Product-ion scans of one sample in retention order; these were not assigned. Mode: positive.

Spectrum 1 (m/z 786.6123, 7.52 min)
# WEAK (0-10%)
185.0750
# STRONG (30-100%)
184.0724

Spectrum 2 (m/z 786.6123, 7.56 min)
# WEAK (0-10%)
185.0757
# STRONG (30-100%)
184.0726

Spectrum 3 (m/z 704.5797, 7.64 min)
# MEDIUM (10-30%)
704.5767; 185.0759
# STRONG (30-100%)
184.0730

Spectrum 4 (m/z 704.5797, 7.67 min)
# MEDIUM (10-30%)
704.5770; 185.0764
# STRONG (30-100%)
184.0729

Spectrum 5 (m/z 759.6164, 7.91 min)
# WEAK (0-10%)
185.0754
# STRONG (30-100%)
184.0725

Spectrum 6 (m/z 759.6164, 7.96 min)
# WEAK (0-10%)
185.0752
# STRONG (30-100%)
184.0727

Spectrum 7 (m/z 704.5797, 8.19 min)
# MEDIUM (10-30%)
704.5773; 185.0760
# STRONG (30-100%)
184.0727

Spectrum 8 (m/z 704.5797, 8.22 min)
# MEDIUM (10-30%)
704.5771; 185.0760
# STRONG (30-100%)
184.0729

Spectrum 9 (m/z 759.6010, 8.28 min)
# WEAK (0-10%)
185.0763
# STRONG (30-100%)
184.0725

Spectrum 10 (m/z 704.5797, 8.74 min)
# WEAK (0-10%)
86.0972
# MEDIUM (10-30%)
704.5791; 185.0752
# STRONG (30-100%)
184.0723

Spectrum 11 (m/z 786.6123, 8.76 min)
# WEAK (0-10%)
185.0761
# STRONG (30-100%)
184.0725; 786.6024

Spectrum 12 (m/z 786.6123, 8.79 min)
# WEAK (0-10%)
185.0760; 124.9981
# STRONG (30-100%)
184.0724; 786.6006

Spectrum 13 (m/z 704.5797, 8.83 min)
# MEDIUM (10-30%)
704.5789; 185.0760
# STRONG (30-100%)
184.0728

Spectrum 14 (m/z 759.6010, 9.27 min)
# WEAK (0-10%)
185.0756
# STRONG (30-100%)
184.0726

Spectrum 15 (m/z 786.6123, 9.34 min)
# WEAK (0-10%)
185.0759
# STRONG (30-100%)
184.0727; 786.6014

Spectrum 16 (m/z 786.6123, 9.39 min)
# WEAK (0-10%)
185.0754
# STRONG (30-100%)
184.0727

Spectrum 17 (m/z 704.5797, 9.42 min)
# MEDIUM (10-30%)
704.5782; 185.0759
# STRONG (30-100%)
184.0728

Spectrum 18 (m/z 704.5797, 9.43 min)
# MEDIUM (10-30%)
704.5771; 185.0759
# STRONG (30-100%)
184.0727

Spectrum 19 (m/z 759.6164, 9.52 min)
# WEAK (0-10%)
185.0753
# STRONG (30-100%)
184.0725

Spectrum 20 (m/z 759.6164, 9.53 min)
# WEAK (0-10%)
185.0762
# STRONG (30-100%)
184.0723

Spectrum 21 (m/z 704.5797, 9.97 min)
# MEDIUM (10-30%)
704.5760; 185.0758
# STRONG (30-100%)
184.0726

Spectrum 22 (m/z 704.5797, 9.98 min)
# MEDIUM (10-30%)
704.5760; 185.0754
# STRONG (30-100%)
184.0727

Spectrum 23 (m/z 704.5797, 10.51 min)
# MEDIUM (10-30%)
704.5767; 185.0764
# STRONG (30-100%)
184.0726

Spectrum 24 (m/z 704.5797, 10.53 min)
# MEDIUM (10-30%)
704.5767; 185.0764
# STRONG (30-100%)
184.0728

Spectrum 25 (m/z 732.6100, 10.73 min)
# MEDIUM (10-30%)
732.6071; 185.0761
# STRONG (30-100%)
184.0725

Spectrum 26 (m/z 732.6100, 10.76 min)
# MEDIUM (10-30%)
732.6079; 185.0755
# STRONG (30-100%)
184.0725

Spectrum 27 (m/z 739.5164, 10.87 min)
# WEAK (0-10%)
162.9550; 86.0959; 681.4406; 556.4457; 87.1019; 104.1066; 429.9200
# STRONG (30-100%)
739.5131; 680.4385

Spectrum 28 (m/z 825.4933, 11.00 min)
# WEAK (0-10%)
682.4564; 766.5496
# MEDIUM (10-30%)
742.5347
# STRONG (30-100%)
741.5300

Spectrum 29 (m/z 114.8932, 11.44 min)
# MEDIUM (10-30%)
83.0704; 45.0346
# STRONG (30-100%)
40.9619; 114.8938

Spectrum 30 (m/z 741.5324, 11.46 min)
# WEAK (0-10%)
86.0961; 683.4589; 162.9556; 558.4646; 71.0718; 502.4921
# STRONG (30-100%)
741.5292; 682.4547

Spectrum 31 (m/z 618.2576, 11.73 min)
# WEAK (0-10%)
476.2224; 86.0962
# MEDIUM (10-30%)
104.1073; 475.2216; 535.2979
# STRONG (30-100%)
534.2946

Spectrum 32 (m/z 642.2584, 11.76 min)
# WEAK (0-10%)
162.9548; 105.1092
# MEDIUM (10-30%)
499.2210; 559.3005; 104.1066
# STRONG (30-100%)
558.2937

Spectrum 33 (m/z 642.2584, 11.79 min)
# WEAK (0-10%)
500.2236; 86.0963; 162.9548
# MEDIUM (10-30%)
499.2216; 559.2983; 104.1067
# STRONG (30-100%)
558.2941

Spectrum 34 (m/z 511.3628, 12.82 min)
# WEAK (0-10%)
186.0784; 327.1963; 57.0683; 328.3243
# MEDIUM (10-30%)
105.1103; 185.0757; 493.3473
# STRONG (30-100%)
104.1075; 511.3605; 184.0728

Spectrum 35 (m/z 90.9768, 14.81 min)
# WEAK (0-10%)
65.0687
# MEDIUM (10-30%)
45.0327; 46.9862
# STRONG (30-100%)
65.0391

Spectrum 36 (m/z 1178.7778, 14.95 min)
# MEDIUM (10-30%)
974.8098; 702.8616; 838.8342; 226.9492; 566.8936
# STRONG (30-100%)
906.8212; 1042.7955; 770.8498; 1110.7887; 1076.7971

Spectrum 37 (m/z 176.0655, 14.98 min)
# WEAK (0-10%)
102.9241; 94.0962; 71.0860
# STRONG (30-100%)
94.0655; 71.0486

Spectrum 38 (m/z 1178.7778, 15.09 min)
# MEDIUM (10-30%)
226.9506; 1008.8006; 430.9120; 702.8650
# STRONG (30-100%)
906.8245; 1042.7977; 974.8134; 770.8509; 838.8347; 1110.7882

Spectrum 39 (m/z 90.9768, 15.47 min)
# WEAK (0-10%)
47.0200
# STRONG (30-100%)
46.9873; 65.0389

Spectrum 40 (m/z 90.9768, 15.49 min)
# WEAK (0-10%)
46.9863
# MEDIUM (10-30%)
58.0521
# STRONG (30-100%)
65.0391; 44.0501

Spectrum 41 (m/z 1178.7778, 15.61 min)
# MEDIUM (10-30%)
1076.7800; 226.9515
# STRONG (30-100%)
1042.8031; 906.8243; 974.8134; 770.8544; 838.8380; 1110.7889; 1008.8043; 702.8586

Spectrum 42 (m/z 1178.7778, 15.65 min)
# MEDIUM (10-30%)
566.8845
# STRONG (30-100%)
906.8259; 838.8355; 1042.7933; 974.8142; 1110.7858; 770.8501; 1008.7930; 702.8662; 634.8736

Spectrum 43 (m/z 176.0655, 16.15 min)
# WEAK (0-10%)
82.1104
# STRONG (30-100%)
82.0757; 60.0806; 176.0643

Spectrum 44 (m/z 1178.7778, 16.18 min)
# MEDIUM (10-30%)
1008.8129; 702.8618; 362.9254
# STRONG (30-100%)
906.8217; 1042.7980; 770.8495; 974.8140; 226.9516; 838.8372; 1110.7870

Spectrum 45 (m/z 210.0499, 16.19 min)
# WEAK (0-10%)
151.0639
# MEDIUM (10-30%)
113.0604
# STRONG (30-100%)
210.0518

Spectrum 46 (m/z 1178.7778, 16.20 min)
# STRONG (30-100%)
1042.7960; 906.8228; 974.8103; 770.8497; 838.8337; 226.9495; 1110.7826; 702.8596; 634.8716; 1008.7996

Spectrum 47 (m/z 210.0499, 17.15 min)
# MEDIUM (10-30%)
112.0839
# STRONG (30-100%)
69.0707; 210.0483; 107.0251; 154.1008

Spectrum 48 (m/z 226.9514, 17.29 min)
# WEAK (0-10%)
210.1801; 107.0852; 69.0725
# MEDIUM (10-30%)
79.0535; 44.0219; 125.1112; 192.1450; 121.0638; 95.0839
# STRONG (30-100%)
90.9764

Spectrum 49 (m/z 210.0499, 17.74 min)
# STRONG (30-100%)
210.0482; 111.0410; 153.1008

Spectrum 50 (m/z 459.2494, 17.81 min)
# WEAK (0-10%)
399.2579; 280.9609; 133.0649; 211.0897
# MEDIUM (10-30%)
59.0613; 459.2552; 73.0660; 123.0402
# STRONG (30-100%)
45.0451; 119.0860

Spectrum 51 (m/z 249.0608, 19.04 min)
# WEAK (0-10%)
119.0874
# MEDIUM (10-30%)
157.0987; 117.9862; 193.1297; 99.0474; 105.0695; 136.1087
# STRONG (30-100%)
249.0592; 118.9968; 104.0434

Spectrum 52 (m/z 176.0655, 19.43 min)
# WEAK (0-10%)
45.0459
# MEDIUM (10-30%)
43.0196; 176.0621
# STRONG (30-100%)
45.0143

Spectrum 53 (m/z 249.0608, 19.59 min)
# WEAK (0-10%)
136.1090; 234.0876
# MEDIUM (10-30%)
117.9883; 131.0822; 55.0545
# STRONG (30-100%)
249.0572; 118.9949

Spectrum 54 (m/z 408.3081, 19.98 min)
# MEDIUM (10-30%)
180.0973
# STRONG (30-100%)
195.1215; 81.0199; 221.1744; 408.3117; 266.1722; 250.1759; 94.0258; 192.1320; 45.0338

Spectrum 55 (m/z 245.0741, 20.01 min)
# WEAK (0-10%)
159.0886; 132.1218
# MEDIUM (10-30%)
182.1138; 199.0814; 106.0862; 125.0264
# STRONG (30-100%)
245.0725; 132.0789

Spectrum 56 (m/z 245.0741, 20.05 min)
# WEAK (0-10%)
58.0632; 116.0655; 201.0806; 197.1590
# MEDIUM (10-30%)
197.0927
# STRONG (30-100%)
245.0703

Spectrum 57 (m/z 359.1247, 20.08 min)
# WEAK (0-10%)
207.1006; 45.0455; 222.0761; 123.0415; 329.1949; 59.0614; 253.1406; 208.1028
# MEDIUM (10-30%)
177.0890
# STRONG (30-100%)
359.1224

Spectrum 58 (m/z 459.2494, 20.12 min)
# WEAK (0-10%)
43.0174; 103.0377; 271.1108; 212.0927
# MEDIUM (10-30%)
59.0614; 214.1443; 397.2050; 134.0679
# STRONG (30-100%)
45.0454; 119.0867

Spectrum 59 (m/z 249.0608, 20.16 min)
# WEAK (0-10%)
118.9915
# MEDIUM (10-30%)
117.9851
# STRONG (30-100%)
249.0590

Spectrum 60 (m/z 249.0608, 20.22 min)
# WEAK (0-10%)
119.1094; 117.9859; 134.0929; 190.0912; 124.0858; 134.1161
# MEDIUM (10-30%)
203.1352; 165.1084
# STRONG (30-100%)
249.0624

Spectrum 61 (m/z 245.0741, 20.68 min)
# WEAK (0-10%)
205.1653; 125.0749
# MEDIUM (10-30%)
199.0851; 160.0961; 125.0334; 70.0642; 143.0298
# STRONG (30-100%)
245.0754

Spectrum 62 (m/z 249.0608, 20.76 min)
# WEAK (0-10%)
232.0396; 77.0377; 136.1088; 204.0971; 117.9840; 124.0830
# MEDIUM (10-30%)
126.0518; 62.9818
# STRONG (30-100%)
249.0593; 118.9942

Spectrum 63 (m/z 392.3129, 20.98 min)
# WEAK (0-10%)
276.1953; 150.0859; 259.0727; 314.0977; 186.1235
# MEDIUM (10-30%)
262.1810; 236.1617; 250.1743; 178.0819
# STRONG (30-100%)
392.3128

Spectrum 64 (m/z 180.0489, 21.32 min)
# STRONG (30-100%)
121.0543; 152.0974

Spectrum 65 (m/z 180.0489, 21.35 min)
# MEDIUM (10-30%)
92.0465; 161.9912; 162.0753
# STRONG (30-100%)
83.0857; 134.0972; 120.0143

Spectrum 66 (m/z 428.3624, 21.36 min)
# MEDIUM (10-30%)
221.1889; 116.0650; 257.0637; 40.9603; 98.0370
# STRONG (30-100%)
59.0596; 281.1303; 269.1121; 137.0956; 45.0435

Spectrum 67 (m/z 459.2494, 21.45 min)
# WEAK (0-10%)
135.0823; 124.0428; 107.0475; 197.0752; 181.0817; 95.9966; 269.1332; 321.1102
# STRONG (30-100%)
45.0455; 119.0843

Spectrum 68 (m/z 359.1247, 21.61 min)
# WEAK (0-10%)
221.0875; 207.0977; 164.0496; 106.0878; 162.0140; 341.1051; 162.0456
# MEDIUM (10-30%)
177.0868; 239.0971
# STRONG (30-100%)
359.1231

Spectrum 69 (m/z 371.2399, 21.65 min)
# WEAK (0-10%)
45.0458; 327.2183; 177.1089; 229.1457; 235.0767; 59.0591
# MEDIUM (10-30%)
45.0344; 268.2618; 89.0590
# STRONG (30-100%)
371.2421

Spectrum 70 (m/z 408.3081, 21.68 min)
# STRONG (30-100%)
250.1778; 94.0274; 164.1060; 408.3075; 89.0580; 206.1508; 227.0670; 81.0170; 73.0267; 180.0988

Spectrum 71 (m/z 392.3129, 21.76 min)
# WEAK (0-10%)
221.1755
# MEDIUM (10-30%)
45.0453; 162.1174; 207.1595; 81.0181; 208.1015; 178.0859; 348.3088
# STRONG (30-100%)
392.3114; 262.1761

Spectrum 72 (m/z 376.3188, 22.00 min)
# WEAK (0-10%)
358.7523; 285.1918; 360.1335
# MEDIUM (10-30%)
151.0964; 40.9623
# STRONG (30-100%)
376.3174

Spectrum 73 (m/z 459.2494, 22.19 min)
# WEAK (0-10%)
110.1032; 137.0537; 277.8036; 341.0880; 98.0686; 283.1146; 123.0397; 365.2313
# MEDIUM (10-30%)
119.0871
# STRONG (30-100%)
45.0453

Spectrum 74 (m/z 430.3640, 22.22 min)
# WEAK (0-10%)
46.0667; 394.1316; 165.0802; 385.2005; 413.1919; 311.2969
# STRONG (30-100%)
45.0458

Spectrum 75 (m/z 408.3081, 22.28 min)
# MEDIUM (10-30%)
221.1738; 320.2145; 253.1161; 45.0451; 408.3055; 108.0427; 207.1586; 289.1218
# STRONG (30-100%)
81.0189; 250.1739

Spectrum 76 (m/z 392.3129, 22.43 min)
# MEDIUM (10-30%)
45.0447; 262.1743; 350.1136; 94.0257; 150.0888; 375.3020; 304.1428; 164.1008
# STRONG (30-100%)
392.3134; 81.0192

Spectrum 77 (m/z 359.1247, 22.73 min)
# WEAK (0-10%)
207.0977; 138.0651; 197.1145; 239.0981; 197.0734; 211.0897; 59.0597; 215.1272
# MEDIUM (10-30%)
177.0872
# STRONG (30-100%)
359.1238

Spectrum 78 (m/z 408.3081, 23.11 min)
# MEDIUM (10-30%)
248.1605; 123.0646; 45.0455; 262.1762
# STRONG (30-100%)
81.0185; 408.3090; 195.1212; 250.1772; 94.0267; 122.0569

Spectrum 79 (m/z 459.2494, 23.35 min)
# WEAK (0-10%)
253.1362; 391.3283; 169.0847; 347.1854; 441.7957
# MEDIUM (10-30%)
119.0854; 385.1825; 372.2064; 353.1514
# STRONG (30-100%)
45.0453

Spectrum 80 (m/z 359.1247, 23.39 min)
# WEAK (0-10%)
341.1096; 207.0945; 195.0735; 314.2490; 125.0794; 222.0777; 45.0341; 169.0962
# STRONG (30-100%)
359.1228; 177.0883

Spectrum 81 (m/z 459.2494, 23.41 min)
# WEAK (0-10%)
43.0182; 387.1156; 109.0642; 242.1746; 197.0785; 210.1828
# MEDIUM (10-30%)
119.0844; 123.0418; 179.1008
# STRONG (30-100%)
45.0453

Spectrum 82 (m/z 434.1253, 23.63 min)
# WEAK (0-10%)
161.0345; 116.0719; 57.0695; 171.0105
# MEDIUM (10-30%)
297.0783; 434.1224
# STRONG (30-100%)
160.0340

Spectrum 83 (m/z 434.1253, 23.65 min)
# WEAK (0-10%)
298.0800
# MEDIUM (10-30%)
297.0782; 434.1273
# STRONG (30-100%)
160.0338

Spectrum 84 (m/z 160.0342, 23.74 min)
# WEAK (0-10%)
55.0172; 115.0599
# MEDIUM (10-30%)
104.0395
# STRONG (30-100%)
160.0307; 70.0660

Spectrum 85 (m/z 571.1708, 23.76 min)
# WEAK (0-10%)
297.0815; 298.0747; 371.2256; 90.0631; 89.0564; 367.0794
# MEDIUM (10-30%)
160.0341; 435.1284; 436.1397
# STRONG (30-100%)
434.1231

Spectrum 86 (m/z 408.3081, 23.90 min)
# MEDIUM (10-30%)
408.3085; 94.0254; 208.0958; 356.1065; 133.0848; 195.1161; 150.0868
# STRONG (30-100%)
81.0188; 250.1763; 221.1739

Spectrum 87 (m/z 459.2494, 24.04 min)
# WEAK (0-10%)
290.2656; 133.0849; 415.2224; 355.2117
# MEDIUM (10-30%)
133.0990; 74.0969; 391.3021; 165.1247
# STRONG (30-100%)
45.0454; 119.0835

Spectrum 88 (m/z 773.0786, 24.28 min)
# WEAK (0-10%)
773.0805; 148.0014
# MEDIUM (10-30%)
648.0577; 524.0458; 273.0166
# STRONG (30-100%)
523.0465; 398.0323

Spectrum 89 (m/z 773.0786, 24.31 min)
# WEAK (0-10%)
148.0030; 273.0193; 648.0627
# MEDIUM (10-30%)
398.0296; 524.0480; 773.0759
# STRONG (30-100%)
523.0472

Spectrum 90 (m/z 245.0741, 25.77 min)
# WEAK (0-10%)
143.0286; 153.1175
# MEDIUM (10-30%)
153.0701
# STRONG (30-100%)
245.0724

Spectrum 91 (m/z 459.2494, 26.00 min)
# WEAK (0-10%)
415.2105; 135.0795; 239.0840; 137.0943; 88.0488; 459.2517
# MEDIUM (10-30%)
119.0838; 129.0563
# STRONG (30-100%)
45.0451

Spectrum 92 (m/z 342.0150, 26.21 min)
# WEAK (0-10%)
97.1006
# MEDIUM (10-30%)
298.0197; 150.0244; 254.0350; 97.0667; 239.0099; 166.0536; 252.0187
# STRONG (30-100%)
342.0155; 210.0443

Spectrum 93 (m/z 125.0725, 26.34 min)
# WEAK (0-10%)
55.0533; 43.0290; 69.0529; 67.0304
# MEDIUM (10-30%)
125.0690
# STRONG (30-100%)
84.0439; 42.0351; 96.0680; 84.0580; 56.0507

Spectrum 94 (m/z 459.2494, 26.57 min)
# WEAK (0-10%)
89.0603; 74.0969; 91.0535; 121.0795; 441.8047; 103.0358; 401.9534
# MEDIUM (10-30%)
135.0791; 119.0839
# STRONG (30-100%)
45.0453

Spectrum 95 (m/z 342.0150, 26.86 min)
# WEAK (0-10%)
182.0146; 154.0154; 186.1041
# MEDIUM (10-30%)
298.0259; 254.0371; 57.0697; 138.9699; 166.0513
# STRONG (30-100%)
342.0122; 210.0451

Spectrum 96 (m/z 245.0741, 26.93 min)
# MEDIUM (10-30%)
156.1196; 85.0045; 161.1304
# STRONG (30-100%)
245.0725; 125.0329; 227.2120

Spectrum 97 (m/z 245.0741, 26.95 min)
# STRONG (30-100%)
125.0298; 132.9394; 116.0670

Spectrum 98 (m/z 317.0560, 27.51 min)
# WEAK (0-10%)
255.0557; 127.0441; 272.0461; 88.0769; 243.0472
# MEDIUM (10-30%)
169.0555
# STRONG (30-100%)
271.0481; 317.0548; 213.0467; 299.0434

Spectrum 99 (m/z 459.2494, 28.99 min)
# WEAK (0-10%)
59.0591; 135.0809; 177.0210; 181.0798; 89.0575; 367.2403; 133.0655
# MEDIUM (10-30%)
119.0874; 340.0423
# STRONG (30-100%)
45.0451

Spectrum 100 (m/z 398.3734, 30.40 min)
# WEAK (0-10%)
227.1614; 219.1643; 223.0584; 364.1870; 181.1616
# MEDIUM (10-30%)
59.0591; 109.1001; 284.1604; 319.2958
# STRONG (30-100%)
45.0449

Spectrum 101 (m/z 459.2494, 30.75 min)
# WEAK (0-10%)
135.0801; 115.0718; 209.9842; 441.8024; 367.8549; 442.7945; 399.2318
# MEDIUM (10-30%)
119.0838; 45.0340
# STRONG (30-100%)
45.0454

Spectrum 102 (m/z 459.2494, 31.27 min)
# WEAK (0-10%)
401.1729; 441.7976; 185.1516; 427.8585; 415.2057; 414.9398; 145.0998
# MEDIUM (10-30%)
59.0610; 119.0829
# STRONG (30-100%)
45.0450

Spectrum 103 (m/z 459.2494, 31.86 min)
# WEAK (0-10%)
109.0286; 282.1465; 415.2091; 195.0967; 89.0582; 95.0867; 340.0316; 133.0993
# STRONG (30-100%)
45.0456; 119.0841

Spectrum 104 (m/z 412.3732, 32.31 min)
# WEAK (0-10%)
187.0578
# MEDIUM (10-30%)
335.1556; 333.2736; 213.9981; 110.0690; 282.2831
# STRONG (30-100%)
59.0613; 45.0455; 147.1116; 99.0435

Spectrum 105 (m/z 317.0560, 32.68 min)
# WEAK (0-10%)
272.0442; 45.0443; 140.0732
# MEDIUM (10-30%)
213.0443; 299.0481; 243.0532; 227.0620
# STRONG (30-100%)
317.0545; 271.0490

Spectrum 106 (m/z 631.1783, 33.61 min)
# WEAK (0-10%)
529.0714; 486.1041; 385.0131; 621.8392
# MEDIUM (10-30%)
123.1173; 444.2180; 359.0891
# STRONG (30-100%)
147.0748; 485.1057; 339.0359

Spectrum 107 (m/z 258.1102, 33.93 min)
# WEAK (0-10%)
60.0817; 62.0610; 98.9835; 166.0595; 71.0715; 168.0827
# MEDIUM (10-30%)
124.9992; 86.0957; 184.0730
# STRONG (30-100%)
104.1069

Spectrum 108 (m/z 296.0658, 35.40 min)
# WEAK (0-10%)
104.1271
# MEDIUM (10-30%)
228.8970; 163.0284
# STRONG (30-100%)
104.1053; 98.0590; 86.0948; 236.9909

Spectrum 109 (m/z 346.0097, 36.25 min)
# MEDIUM (10-30%)
243.0046; 302.0167; 113.1056; 212.0235; 186.0083; 199.0150; 168.0331; 183.9911
# STRONG (30-100%)
112.0997; 258.0281

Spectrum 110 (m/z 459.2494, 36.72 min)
# WEAK (0-10%)
403.2376; 43.0292; 441.8068; 226.1535; 367.8001; 281.1356; 415.2057
# MEDIUM (10-30%)
119.0866; 59.0605
# STRONG (30-100%)
45.0453

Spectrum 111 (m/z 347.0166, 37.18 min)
# MEDIUM (10-30%)
241.0244; 195.0215; 153.0109
# STRONG (30-100%)
113.1079; 303.0280; 215.0464; 285.0171; 169.0399; 187.0520; 197.0368

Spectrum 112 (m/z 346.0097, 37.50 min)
# MEDIUM (10-30%)
154.0185; 303.0268; 214.0443; 186.0430
# STRONG (30-100%)
112.0996; 258.0276; 243.0053; 186.0101; 212.0245; 199.0137

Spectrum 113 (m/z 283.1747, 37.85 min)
# WEAK (0-10%)
221.1974; 89.0360
# MEDIUM (10-30%)
177.0850; 46.0365; 84.0413; 138.9875; 89.0821
# STRONG (30-100%)
45.0347; 89.0589; 168.9808

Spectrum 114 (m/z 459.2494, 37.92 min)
# WEAK (0-10%)
74.0963; 336.9828; 237.1057; 361.0148; 59.0614; 324.2857; 267.0939
# MEDIUM (10-30%)
119.0835; 459.2512
# STRONG (30-100%)
45.0452

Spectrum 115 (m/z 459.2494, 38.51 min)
# WEAK (0-10%)
135.0771; 59.0587; 269.2193; 367.8002; 397.7303
# MEDIUM (10-30%)
119.0829; 200.0390; 121.0492
# STRONG (30-100%)
45.0453

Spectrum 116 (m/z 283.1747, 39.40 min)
# WEAK (0-10%)
149.1033; 110.0686; 45.9737; 109.0964; 69.0448; 89.0902
# MEDIUM (10-30%)
177.0903
# STRONG (30-100%)
45.0344; 89.0604

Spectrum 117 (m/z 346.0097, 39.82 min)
# MEDIUM (10-30%)
168.0342; 154.0182; 186.0078; 183.9941; 113.1046; 141.0121
# STRONG (30-100%)
258.0278; 112.0997; 212.0252; 215.0477

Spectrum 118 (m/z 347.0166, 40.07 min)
# MEDIUM (10-30%)
259.0326; 169.0401; 241.0226; 138.9934; 285.0171
# STRONG (30-100%)
303.0239; 187.0507; 113.1076; 197.0353; 215.0474

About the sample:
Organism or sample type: Homo sapiens
Mass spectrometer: 6545 Q-TOF LC/MS
Dose: 12 uL injection
Study: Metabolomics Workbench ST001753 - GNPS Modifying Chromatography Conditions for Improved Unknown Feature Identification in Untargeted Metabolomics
